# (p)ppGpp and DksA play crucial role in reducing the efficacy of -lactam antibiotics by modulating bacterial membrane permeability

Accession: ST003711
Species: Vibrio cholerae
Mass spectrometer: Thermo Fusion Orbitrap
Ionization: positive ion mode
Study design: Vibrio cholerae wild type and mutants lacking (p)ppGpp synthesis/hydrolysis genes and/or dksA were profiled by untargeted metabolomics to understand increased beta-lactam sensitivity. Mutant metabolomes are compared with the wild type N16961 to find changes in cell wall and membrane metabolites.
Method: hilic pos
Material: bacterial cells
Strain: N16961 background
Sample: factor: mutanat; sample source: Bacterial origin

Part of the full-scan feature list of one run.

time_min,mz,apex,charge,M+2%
19.77,243.1829,8.1e3,-,-
19.80,353.2224,4.7e4,1,-
19.80,569.3637,1.3e4,-,-
19.80,269.0995,1.1e4,-,-
19.80,483.2906,1.1e4,-,-
19.80,170.1540,9.4e3,-,-
19.80,334.7903,6.6e3,-,-
19.80,108.0809,6.3e3,-,-
19.83,462.3613,1.6e4,-,-
19.83,444.4049,1.5e4,-,-
19.83,465.3341,6.1e3,-,-
19.83,112.0758,5.9e3,-,-
19.86,181.1699,7.3e4,1,-
19.86,169.0761,8.1e3,-,-
19.86,97.0762,7.8e3,-,-
19.86,546.6532,7.2e3,-,-
19.86,122.0965,6.5e3,-,-
19.89,237.2326,2.0e4,-,-
19.89,195.1227,8.9e3,-,-
19.89,308.7720,7.9e3,-,-
19.89,222.1125,6.2e3,-,-
19.92,223.2169,1.7e4,-,-
19.92,204.2264,5.9e3,-,-
19.92,536.6035,5.7e3,-,-
19.92,343.7463,5.2e3,-,-
19.95,721.5068,7.6e4,1,11
19.95,195.1856,7.2e4,1,-
19.95,701.4097,2.9e4,1,-
19.95,573.4662,2.3e4,-,-
19.95,209.2013,1.5e4,-,-
19.95,537.3949,8.4e3,-,-
19.95,708.5115,7.7e3,-,-
19.98,139.1230,3.5e4,-,-
19.98,288.2898,2.7e4,1,-
19.98,167.1543,2.0e4,-,-
19.98,153.1387,1.8e4,-,-
19.98,390.6600,8.5e3,-,-
19.98,112.0507,6.1e3,-,-
20.00,515.4131,4.4e4,1,-
20.00,324.7405,2.0e4,-,-
20.00,302.7507,1.9e4,-,-
20.00,111.0918,1.4e4,-,-
20.00,560.4709,9.1e3,-,-
20.00,538.1631,5.9e3,-,-
20.00,572.6773,5.5e3,-,-
20.03,274.2741,2.4e4,-,-
20.03,600.5200,1.0e4,-,-
20.03,292.7927,6.6e3,-,-
20.03,584.6091,6.3e3,-,-
20.06,306.7744,1.2e4,-,-
20.06,612.1822,6.2e3,-,-
20.06,274.8265,5.8e3,-,-
20.06,137.1074,5.8e3,-,-
20.06,327.7725,5.6e3,-,-
20.06,410.7204,5.6e3,-,-
20.09,684.2031,3.1e4,1,37
20.09,398.6731,1.5e4,-,-
20.09,284.7795,8.0e3,-,-
20.12,458.6288,9.9e3,-,-
20.12,386.6939,9.6e3,-,-
20.12,152.8883,7.4e3,-,-
20.12,366.7306,7.1e3,-,-
20.12,374.7439,5.9e3,-,-
20.12,479.6270,5.7e3,-,-
20.12,179.0638,5.2e3,-,-
20.15,202.1802,3.3e4,-,-
20.15,294.7899,5.5e3,-,-
20.18,221.1107,2.4e4,-,-
20.18,316.7274,1.8e4,-,-
20.18,300.7534,1.6e4,-,-
20.18,368.7224,6.9e3,-,-
20.18,98.0602,5.9e3,-,-
20.18,649.4807,5.2e3,-,-
20.21,628.5514,1.2e4,-,-
20.21,412.3210,6.7e3,-,-
20.21,408.7230,6.3e3,-,-
20.21,286.7766,6.3e3,-,-
20.24,94.9297,6.7e4,-,-
20.24,758.2218,2.6e4,1,51
20.24,163.1230,1.3e4,-,-
20.24,304.2999,9.8e3,-,-
20.24,378.6810,9.5e3,-,-
20.24,360.7092,7.1e3,-,-
20.24,352.7618,6.8e3,-,-
20.24,484.6529,6.8e3,-,-
20.24,558.5854,5.8e3,-,-
20.27,376.6838,1.5e4,-,-
20.27,564.4804,6.2e3,-,-
20.30,832.2406,1.0e4,1,-
20.30,656.5824,9.0e3,-,-
20.30,244.2635,6.5e3,-,-
20.30,226.1591,5.4e3,-,-
20.33,242.7948,2.9e4,-,-
20.33,364.7331,8.7e3,-,-
20.33,534.5590,6.6e3,-,-
20.33,394.6550,5.6e3,-,-
20.33,394.2897,5.3e3,-,-
20.36,384.6963,1.7e4,-,-
20.36,380.7070,6.4e3,-,-
20.36,75.0999,5.9e3,-,-
